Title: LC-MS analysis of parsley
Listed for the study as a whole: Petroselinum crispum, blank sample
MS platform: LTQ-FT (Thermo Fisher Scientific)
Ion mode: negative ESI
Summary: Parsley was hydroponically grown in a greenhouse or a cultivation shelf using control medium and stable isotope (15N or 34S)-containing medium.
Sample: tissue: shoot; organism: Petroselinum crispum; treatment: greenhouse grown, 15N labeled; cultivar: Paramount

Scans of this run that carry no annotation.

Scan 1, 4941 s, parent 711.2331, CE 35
strong (>30%): 279.238 280.208 472.168 473.296
medium (5-30%): 517.112 516.075 471.228 447.310 514.928 448.337
weak (<5%): 692.340 281.313 693.288 477.671 558.408 277.230 666.493 545.260 690.849 667.202 627.241 664.993

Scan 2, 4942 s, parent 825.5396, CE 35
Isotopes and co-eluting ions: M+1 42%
strong (>30%): 766.412
medium (5-30%): 765.358
weak (<5%): 794.183

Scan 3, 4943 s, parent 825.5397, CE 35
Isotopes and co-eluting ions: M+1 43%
strong (>30%): 765.567
medium (5-30%): 764.946

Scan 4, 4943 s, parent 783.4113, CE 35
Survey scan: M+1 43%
strong (>30%): 749.353 237.150 249.304
medium (5-30%): 517.246 737.338 695.654 499.248
weak (<5%): 765.193 235.113 551.306 731.528 253.119 738.790 473.236 491.284 489.792 739.572 762.568 281.020 507.412 760.396 488.009

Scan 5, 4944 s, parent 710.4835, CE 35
strong (>30%): 279.285 472.253 516.166 471.253
medium (5-30%): 280.352 515.228 447.242 448.458
weak (<5%): 692.453 514.480 429.203

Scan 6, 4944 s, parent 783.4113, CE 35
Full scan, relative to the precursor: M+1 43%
strong (>30%): 750.483 237.078
medium (5-30%): 454.230 250.287 249.296 748.439 696.002 238.253 765.603 716.734 766.456 752.634 739.516
weak (<5%): 680.900 299.305 738.188 517.398 518.465 508.200 612.044 624.669 606.767

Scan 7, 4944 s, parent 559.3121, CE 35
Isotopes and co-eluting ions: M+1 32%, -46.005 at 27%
strong (>30%): 513.832 278.306
medium (5-30%): 277.174 541.487 542.434 514.832
weak (<5%): 485.368 517.825 459.324 254.092 315.382 350.339 472.117 516.052 453.929 236.158 428.443 532.361 388.239 473.483 516.778 179.091

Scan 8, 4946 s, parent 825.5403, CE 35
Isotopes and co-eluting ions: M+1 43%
strong (>30%): 765.446

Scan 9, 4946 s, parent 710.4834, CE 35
strong (>30%): 279.240 472.343 516.025 471.438
medium (5-30%): 280.285 447.407 514.993
weak (<5%): 448.406 691.887

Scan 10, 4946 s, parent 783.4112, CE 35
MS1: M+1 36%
strong (>30%): 750.347 237.301
medium (5-30%): 238.201 454.309 249.167 552.155 253.306 518.223 752.421
weak (<5%): 766.445 740.296 696.368 500.496 517.210 439.956 442.665 236.095 705.887 704.007 235.148 715.732 723.279

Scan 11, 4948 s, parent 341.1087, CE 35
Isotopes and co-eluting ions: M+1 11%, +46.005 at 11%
strong (>30%): 323.320 297.168 179.047 182.988 184.025
medium (5-30%): 279.165 325.281 322.327 185.096 305.290 295.324 160.968 281.197 283.022 119.034 269.214 142.887
weak (<5%): 298.186 240.081 113.008 326.254 199.050

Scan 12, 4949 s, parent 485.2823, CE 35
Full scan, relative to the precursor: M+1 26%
strong (>30%): 471.342 423.448 472.324
medium (5-30%): 430.322 470.326 281.298 469.344 431.264 443.333 282.256 280.031 429.319 457.411 422.418
weak (<5%): 441.248 387.209 413.271 415.310 427.248 432.013 283.240 388.173

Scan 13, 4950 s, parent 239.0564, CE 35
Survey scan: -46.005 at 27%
strong (>30%): 195.127 148.982 211.083 223.034 221.238 193.095
medium (5-30%): 177.149 135.051 179.041 151.110 153.032 117.000 137.059 111.102 165.208 169.048 138.956
weak (<5%): 151.972 155.072 197.133 224.062 103.112

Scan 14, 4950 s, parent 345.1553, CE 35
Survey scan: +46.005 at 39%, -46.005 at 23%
strong (>30%): 327.334 183.197 161.050
medium (5-30%): 301.270 330.267 309.229 159.116 271.321
weak (<5%): 255.039 253.305 287.126 267.057 285.293 329.378 300.244 257.117 211.265 142.925 279.059 229.007 187.131 168.944

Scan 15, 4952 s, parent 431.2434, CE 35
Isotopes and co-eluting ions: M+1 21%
strong (>30%): 144.960
medium (5-30%): 269.119 413.300 285.295
weak (<5%): 281.074 163.098 402.741 385.186 268.096 168.963 415.101

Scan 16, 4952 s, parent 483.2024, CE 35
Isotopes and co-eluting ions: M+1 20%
strong (>30%): 255.283 465.438 464.333
medium (5-30%): 436.652 152.882 393.434 421.728 335.198 439.478 227.187 421.031 403.663 359.112 311.333 367.303 425.382 453.441 375.375
weak (<5%): 381.326 397.372 394.801 241.049

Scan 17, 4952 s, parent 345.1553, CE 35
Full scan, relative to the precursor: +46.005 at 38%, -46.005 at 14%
strong (>30%): 327.092 183.133 160.937
medium (5-30%): 301.149 285.130 159.059 255.305 271.078 147.010 329.359
weak (<5%): 257.261 142.976 284.356 174.920 243.277 317.305 309.256 201.124 328.072 212.171 286.357 225.185

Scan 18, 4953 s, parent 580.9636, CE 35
strong (>30%): 281.021 537.426 331.133 563.389 562.448 380.735 319.014 431.288 521.416 536.256 520.555 343.126
medium (5-30%): 578.450 313.105 439.485 523.678 539.619 547.445 269.150 425.321 168.952 544.334

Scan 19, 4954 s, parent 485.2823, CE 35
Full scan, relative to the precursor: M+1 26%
strong (>30%): 469.315 470.265 280.148 421.355 429.300
medium (5-30%): 428.308 422.403 471.344 413.226 455.360 427.325 430.358
weak (<5%): 386.140 281.260 467.384 372.345 456.357

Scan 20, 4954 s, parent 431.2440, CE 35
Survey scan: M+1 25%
strong (>30%): 145.026
medium (5-30%): 269.174 285.288 163.032
weak (<5%): 413.191 281.031 412.307

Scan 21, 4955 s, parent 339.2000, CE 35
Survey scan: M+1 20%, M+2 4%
strong (>30%): 182.944
medium (5-30%): 321.351 184.013 196.967 295.280 169.964
weak (<5%): 239.086 323.153 225.116 198.109

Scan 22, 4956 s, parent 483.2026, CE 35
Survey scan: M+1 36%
strong (>30%): 255.296 465.468
medium (5-30%): 335.059 152.885 421.472 425.240 438.890 437.063 226.960 464.478 423.405 447.183 399.402 447.887 420.737 395.433 437.976
weak (<5%): 417.145 381.361 245.190 407.410 341.320

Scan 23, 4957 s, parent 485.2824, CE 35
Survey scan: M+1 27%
strong (>30%): 469.315 470.329 421.422 280.134 429.304
medium (5-30%): 428.365 422.377 471.289 455.293 413.307 430.400 281.234
weak (<5%): 467.199 386.381

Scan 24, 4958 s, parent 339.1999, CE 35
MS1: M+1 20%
strong (>30%): 182.947
medium (5-30%): 321.297 196.996 183.950 295.330 170.046 275.308
weak (<5%): 239.169 225.162 198.089 279.320 226.160 277.238

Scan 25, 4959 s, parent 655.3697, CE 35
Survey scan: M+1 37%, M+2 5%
strong (>30%): 423.331
medium (5-30%): 405.307 187.176 249.275
weak (<5%): 637.560 253.131 493.439

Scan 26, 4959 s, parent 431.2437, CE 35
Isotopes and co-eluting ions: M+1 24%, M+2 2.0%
strong (>30%): 144.995
medium (5-30%): 146.030 285.260
weak (<5%): 163.017 286.321

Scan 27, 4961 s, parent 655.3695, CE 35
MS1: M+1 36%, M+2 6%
strong (>30%): 423.251
medium (5-30%): 405.198 249.234 187.075
weak (<5%): 261.228 637.154 253.188

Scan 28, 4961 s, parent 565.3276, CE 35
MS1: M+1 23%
strong (>30%): 505.378
weak (<5%): 269.100 271.103 433.339

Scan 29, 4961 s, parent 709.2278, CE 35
strong (>30%): 279.209
medium (5-30%): 471.192 515.041 447.255
weak (<5%): 691.468 277.240

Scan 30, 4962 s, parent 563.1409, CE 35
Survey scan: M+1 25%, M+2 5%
strong (>30%): 269.080
medium (5-30%): 431.254
weak (<5%): 311.108 443.054
